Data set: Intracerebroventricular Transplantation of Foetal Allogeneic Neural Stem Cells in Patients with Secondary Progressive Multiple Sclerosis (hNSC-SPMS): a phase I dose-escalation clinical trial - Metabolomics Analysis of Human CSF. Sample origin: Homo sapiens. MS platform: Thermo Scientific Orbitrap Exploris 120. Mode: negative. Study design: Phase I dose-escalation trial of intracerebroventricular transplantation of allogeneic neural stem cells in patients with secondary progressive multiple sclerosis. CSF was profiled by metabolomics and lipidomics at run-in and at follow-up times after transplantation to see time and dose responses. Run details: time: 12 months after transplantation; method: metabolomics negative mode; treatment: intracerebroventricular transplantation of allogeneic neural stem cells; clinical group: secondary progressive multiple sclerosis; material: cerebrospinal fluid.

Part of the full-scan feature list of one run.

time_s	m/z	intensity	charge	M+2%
106	217.0030	3.0e6	-	-
106	203.0825	3.0e6	1	-
106	235.9737	2.4e6	-	-
106	234.9758	1.9e6	1	40
107	179.0574	4.3e6	1	-
107	187.0075	3.6e6	1	-
108	167.0202	2.7e6	1	6
109	171.1027	2.2e6	1	-
109	225.0076	1.5e6	-	-
109	248.0800	4.5e6	2	-
109	187.1340	2.5e6	1	-
110	161.0459	4.2e6	1	6
110	179.0565	3.6e6	1	7
110	227.0413	7.5e6	1	-
110	213.0256	1.8e6	-	-
110	167.0201	1.7e6	-	-
112	299.0445	2.0e6	1	-
112	299.0988	9.6e6	-	-
112	285.0831	4.4e6	1	-
112	240.0772	2.5e6	-	-
112	181.0358	2.3e6	-	-
112	241.0744	1.7e6	-	-
112	242.1761	9.5e6	1	1
113	275.0543	3.9e6	1	37
113	239.0775	2.6e7	1	1
113	261.0984	4.8e6	1	7
113	321.1196	2.4e6	1	-
113	307.1039	1.5e6	1	-
114	146.0248	2.8e6	1	-
114	151.0401	2.5e6	1	-
115	223.0282	7.4e7	1	10
115	241.0389	2.5e7	1	10
115	224.0279	1.1e7	1	6
115	242.0385	3.8e6	-	-
115	277.0156	2.8e6	-	-
115	287.0444	2.3e6	-	-
115	277.1843	3.0e6	1	4
115	165.0408	2.1e8	1	7
115	225.0619	5.0e7	1	6
115	166.0405	2.1e7	1	3
115	239.0597	1.7e7	1	1
115	149.0096	1.5e7	1	7
115	226.0615	5.1e6	-	-
115	211.0463	4.4e6	1	7
115	240.0592	2.9e6	1	-
116	261.0984	9.8e6	1	7
116	141.0169	5.7e6	1	1
116	321.1196	2.4e6	1	8
116	307.1039	2.0e6	-	-
116	265.1479	1.9e7	1	4
116	297.1530	7.1e6	1	5
116	299.0264	5.7e6	1	11
117	223.0282	1.2e8	1	10
117	241.0389	3.2e7	1	11
117	224.0279	1.7e7	1	7
117	242.0385	5.1e6	1	6
117	277.0156	2.4e6	-	-
117	305.0315	2.1e6	-	-
117	291.2000	2.2e6	1	-
117	221.1214	1.4e7	-	-
118	311.1686	1.9e7	1	5
118	301.0601	2.0e6	-	-
118	309.1742	3.7e6	1	-
119	353.2003	1.8e6	1	-
119	215.1652	2.0e6	1	-
119	325.1843	1.9e7	1	4
119	293.1793	5.4e6	1	-
119	223.7983	2.4e6	-	-
119	221.8005	1.9e6	-	-
120	317.0370	6.4e6	-	-
120	177.0773	6.0e6	1	7
120	377.0581	3.6e6	-	-
120	353.0136	2.3e6	-	-
120	363.0424	2.0e6	-	-
121	301.0057	1.8e6	-	-
121	339.1998	1.1e7	1	5
121	293.1757	2.4e6	1	-
121	299.0264	3.4e6	1	13
122	223.0283	3.3e7	1	1
122	315.0758	3.3e6	1	-
122	301.0601	1.5e6	-	-
122	473.2827	2.6e6	-	-
122	373.0452	4.1e6	-	-
123	375.0244	2.8e6	1	16
123	223.0283	3.4e7	1	10
123	224.0279	4.9e6	1	8
124	297.0471	9.5e7	-	-
124	298.0464	1.7e7	1	10
124	315.0578	1.4e7	-	-
124	299.0441	1.3e7	1	5
124	351.0343	5.1e6	-	-
124	316.0568	2.4e6	1	11
124	353.0313	2.3e6	-	-
124	317.0547	1.8e6	-	-
124	198.0594	1.6e7	1	4
124	143.1078	2.5e6	1	-
124	365.0882	6.6e6	1	6
125	255.0546	1.8e6	-	-
125	225.0076	2.2e7	-	-
125	226.0072	3.2e6	-	-
125	299.1864	2.1e6	1	-
125	227.0044	2.1e6	-	-
125	375.2935	9.4e6	-	-
125	365.2184	6.1e6	1	-
126	389.3091	4.8e7	1	-
126	305.1974	4.8e6	-	-
126	116.9286	3.5e6	-	-
126	331.0527	3.3e6	-	-
126	134.8648	1.6e6	-	-
127	239.0594	3.2e9	1	10
127	223.0282	1.3e9	1	10
127	240.0593	4.3e8	1	8
127	313.0785	2.1e8	1	14
127	224.0280	1.9e8	1	6
127	91.0221	3.8e7	-	-
127	479.1266	3.5e7	1	19
127	314.0774	3.3e7	1	9
127	165.0409	3.1e7	1	-
127	297.0471	2.7e7	-	-
127	243.0532	1.1e7	-	-
127	275.0364	7.4e6	-	-
127	149.0096	6.6e6	-	-
127	298.0466	3.4e6	-	-
127	166.0404	3.4e6	-	-
127	227.0218	3.2e6	-	-
127	74.9909	2.8e6	-	-
127	74.9900	2.7e6	-	-
127	299.0440	2.6e6	-	-
127	321.0628	2.6e6	-	-
127	427.0324	2.5e6	-	-
127	277.0333	2.4e6	-	-
127	92.0216	2.4e6	-	-
127	351.0342	2.3e6	-	-
127	225.0077	1.5e7	1	9
127	241.0391	7.3e6	-	-
127	91.0212	7.1e6	-	-
127	226.0071	3.2e6	-	-
127	132.8679	2.9e6	-	-
127	373.0451	2.2e6	-	-
127	379.2160	1.8e6	-	-
127	371.0659	2.3e6	-	-
128	299.0808	1.7e7	-	-
128	285.0652	5.3e6	-	-
128	315.0578	4.0e6	-	-
128	595.1018	1.9e6	-	-
128	359.0474	1.6e6	-	-
128	503.0305	2.9e6	1	64
128	243.1965	2.8e6	-	-
128	377.0036	2.2e6	-	-
129	223.1339	9.6e6	-	-
129	300.0258	3.5e6	-	-
129	227.1652	2.7e6	-	-
129	301.0232	2.3e6	-	-
129	169.1234	1.6e6	1	-
129	371.2438	1.5e6	-	-
129	375.0245	3.7e6	1	16
129	299.0806	5.4e8	1	11
129	285.0652	4.3e7	1	10
129	286.0647	5.5e6	1	10
129	167.0202	4.8e6	1	9
129	302.0771	4.1e6	1	-
129	365.1640	3.5e6	1	-
129	209.0307	3.0e6	-	-
129	275.0364	2.1e6	-	-
129	303.0746	1.9e6	-	-
130	397.1903	5.1e6	1	-
130	157.1234	2.3e7	1	-
130	487.4189	2.7e6	1	-
131	473.2180	1.1e8	1	5
131	459.2025	1.3e7	1	5
131	449.1737	1.0e7	1	28
131	571.3277	4.5e6	1	-
131	165.0408	4.0e6	-	-
131	470.2612	2.3e6	1	-
131	371.0658	7.7e7	1	17
131	297.0472	1.8e7	1	15
131	389.0766	1.2e7	1	16
131	425.0533	3.6e6	1	55
131	298.0467	3.2e6	1	10
131	315.0578	1.7e6	-	-
131	299.0265	5.0e7	1	13
131	359.0475	4.3e7	1	16
131	345.0319	1.0e7	-	-
131	300.0257	8.6e6	1	10
131	431.0328	1.9e6	1	18
131	335.0032	1.7e6	-	-
131	346.0307	1.6e6	-	-
131	449.0434	1.6e6	-	-
131	211.1340	3.1e6	1	-
131	445.3535	1.9e6	1	-
132	333.1381	1.6e6	-	-
132	366.2223	1.9e6	-	-
133	351.2028	3.0e6	1	9
133	299.0265	2.3e7	1	14
133	375.2936	1.2e7	1	2
133	300.0258	4.0e6	-	-
134	134.8947	2.2e6	-	-
134	389.0946	1.8e6	-	-
134	389.3091	1.0e8	1	3
134	365.2184	1.3e7	1	2
134	305.1974	9.9e6	1	2
134	373.0452	8.2e6	-	-
134	239.0234	6.1e6	1	9
134	443.2422	3.5e6	-	-
134	533.4064	3.3e6	1	-
134	374.0440	1.8e6	-	-
134	425.1854	1.8e6	-	-
134	419.1514	1.7e6	1	-
134	257.1758	2.7e7	1	-
134	587.4714	3.3e6	1	-
134	329.0735	2.7e6	-	-
135	467.2866	5.4e6	1	-
135	599.0604	1.9e6	-	-
135	313.0783	9.9e8	1	15
135	91.0221	1.9e8	1	3
135	297.0472	1.3e8	1	13
135	349.0551	4.8e7	-	-
135	165.0409	2.5e7	1	6
135	351.0521	2.4e7	-	-
135	298.0468	2.2e7	1	10
135	316.0744	1.6e7	1	-
135	92.0216	9.4e6	-	-
135	350.0541	7.7e6	-	-
135	74.9908	7.7e6	-	-
135	317.0723	7.6e6	-	-
135	315.0583	7.4e6	-	-
135	373.0452	6.4e6	-	-
135	352.0510	3.1e6	-	-
135	93.0013	3.1e6	-	-
135	166.0405	2.9e6	-	-
135	359.0841	2.3e6	-	-
135	173.0252	2.0e6	-	-
135	149.0095	1.9e6	-	-
135	353.0489	2.9e6	-	-
135	485.0200	1.8e6	-	-
136	375.0245	2.9e6	-	-
136	501.0514	2.9e6	1	60
136	209.0127	2.6e6	-	-
136	341.1741	2.3e6	-	-
136	579.4121	1.7e6	-	-
136	447.0641	1.5e6	-	-
136	509.3619	1.5e6	-	-
136	171.1391	5.8e7	1	-
136	299.0265	1.7e7	-	-
136	501.4345	8.9e6	1	-
136	375.2936	7.1e6	-	-
136	301.0233	2.4e6	-	-
136	477.3438	1.8e6	-	-
136	253.1421	1.8e6	-	-
136	561.2229	8.9e6	-	-
136	300.0257	3.3e6	-	-
137	389.0764	2.0e8	1	18
137	449.0975	1.4e8	1	17
137	425.0532	8.0e7	1	48
137	435.0820	2.8e7	1	14
137	599.0602	2.2e7	1	31
137	449.0435	2.0e7	1	20
137	671.0998	2.0e7	1	36
137	452.0722	1.7e7	1	15
137	521.0828	8.5e6	1	23
137	377.0038	8.1e6	-	-
137	429.0467	4.9e6	1	-
137	509.0644	4.0e6	-	-
137	317.0370	2.1e6	-	-
137	393.0703	1.9e6	-	-
137	433.0664	3.6e6	1	-
137	223.0283	1.3e8	1	9
137	535.0985	2.3e7	1	25
137	224.0280	1.9e7	1	5
137	625.1486	6.1e6	-	-
137	241.0389	3.6e6	1	16
137	374.0441	2.2e6	-	-
138	313.0784	1.6e8	-	-
138	373.0995	3.3e7	1	14
138	349.0550	3.0e7	-	-
138	314.0776	2.8e7	1	9
138	315.0755	2.1e7	1	4
138	351.0521	1.4e7	1	11
138	359.0839	9.2e6	-	-
138	627.1643	5.4e6	-	-
138	350.0539	5.0e6	-	-
138	661.1253	4.2e6	1	73
138	499.0720	2.4e6	-	-
138	447.0641	1.9e6	1	19
138	629.1618	1.6e6	-	-
138	360.0828	1.5e6	1	-
138	635.0369	4.4e6	1	65
138	688.1443	1.6e6	1	35
138	626.1491	3.0e6	1	-
138	431.0327	3.0e6	1	22
138	367.2128	2.2e6	-	-
138	538.0956	1.8e6	-	-
139	373.0452	3.0e7	1	18
139	409.0219	6.1e6	1	46
139	433.0664	5.0e6	1	-
139	419.0508	1.6e6	-	-
139	132.8679	2.5e6	-	-
139	371.0659	1.5e6	1	-
139	499.0721	1.7e6	1	55
140	365.2647	4.0e6	1	-
140	341.1740	2.0e6	1	-
140	185.1547	1.8e6	-	-
140	112.9856	2.1e6	-	-
140	485.0199	1.5e6	1	60
141	433.0663	3.3e7	1	18
141	409.0219	1.4e7	1	50
141	419.0507	4.4e6	1	14
141	373.0451	3.7e7	1	17
141	743.1393	9.8e6	1	47
141	779.1159	1.8e6	1	78
141	185.1547	2.9e6	1	-
141	671.0999	2.7e6	1	38
142	233.1547	4.3e6	1	-
142	333.2284	3.1e6	-	-
142	409.2726	2.0e6	1	28
143	117.9287	4.0e6	-	-
143	433.3170	2.6e6	-	-
143	447.0640	5.2e6	1	21
143	150.0091	4.9e6	1	-
143	165.0408	5.7e8	1	7
143	423.0739	9.8e7	1	49
143	166.0405	5.8e7	1	4
143	149.0096	4.4e7	1	7
143	166.0439	2.4e7	1	7
143	225.0620	1.9e7	1	6
143	427.0674	6.0e6	1	-
143	387.0973	3.6e6	-	-
143	299.0265	3.4e6	-	-
143	433.1028	1.8e6	1	-
143	226.0616	1.7e6	1	-
144	431.3015	3.1e6	-	-
144	407.2569	1.8e6	-	-
144	373.0451	5.0e7	1	15
144	499.0720	2.4e7	1	51
144	463.0954	9.3e6	1	19
144	301.0058	6.8e6	-	-
144	526.0910	5.8e6	1	-
144	433.0665	2.1e6	-	-
144	503.0651	1.8e6	-	-
144	228.9661	1.5e6	-	-
145	449.0432	4.7e7	1	20
145	575.0701	3.7e7	1	60
145	521.0828	2.1e7	1	24
145	377.0037	1.1e7	1	17
145	602.0892	9.4e6	1	23
145	599.0603	6.8e6	1	28
145	509.0645	6.8e6	1	22
145	729.1780	5.1e6	1	47
145	579.0635	4.2e6	1	-
145	304.9643	3.4e6	-	-
145	599.1146	3.4e6	1	26
145	314.0825	3.2e6	-	-
145	132.8679	2.3e6	-	-
145	581.1039	2.0e6	1	30
145	437.0250	1.9e6	-	-
145	585.0988	1.7e6	1	-
145	403.0921	1.7e7	1	16
145	439.0689	4.8e6	1	46
145	635.0370	3.8e6	1	70
145	463.1133	2.6e6	1	-
145	223.0283	2.7e7	1	11
145	91.0221	1.9e7	1	3
146	313.0785	1.1e8	-	-
146	239.0596	7.8e7	1	9
146	314.0774	1.9e7	1	10
146	315.0755	1.6e7	1	5
146	240.0593	1.2e7	1	8
146	746.1682	7.9e6	1	41
146	224.0279	4.5e6	-	-
146	719.1491	3.4e7	1	73
146	205.1597	1.7e6	-	-
146	250.1449	1.5e6	-	-
146	297.0472	2.2e7	1	11
146	298.0465	3.7e6	-	-
146	299.0265	3.4e6	-	-
147	603.0893	2.0e6	-	-
147	373.0451	2.3e7	1	15
147	499.0721	7.4e6	1	46
147	301.0057	3.4e6	-	-
147	463.0954	3.1e6	1	19
147	526.0911	3.1e6	1	15
147	145.9631	2.7e6	-	-
147	433.0664	1.6e6	-	-
148	199.1704	4.0e6	1	-
148	529.4658	1.6e6	1	-
148	447.1184	7.5e6	1	16
149	315.0578	2.6e6	-	-
149	297.0471	3.4e7	1	14
149	423.0739	1.3e7	1	51
149	298.0465	6.1e6	1	10
149	387.0973	9.0e6	1	16
149	225.0076	1.9e6	-	-
150	389.3091	4.7e7	1	3
150	365.2184	3.5e6	-	-
150	375.2936	3.5e6	1	3
150	305.1974	2.6e6	1	7
150	645.1304	1.5e6	1	52
150	447.0640	1.4e7	1	21
150	483.0407	4.1e6	1	50
150	507.0852	2.9e6	1	18
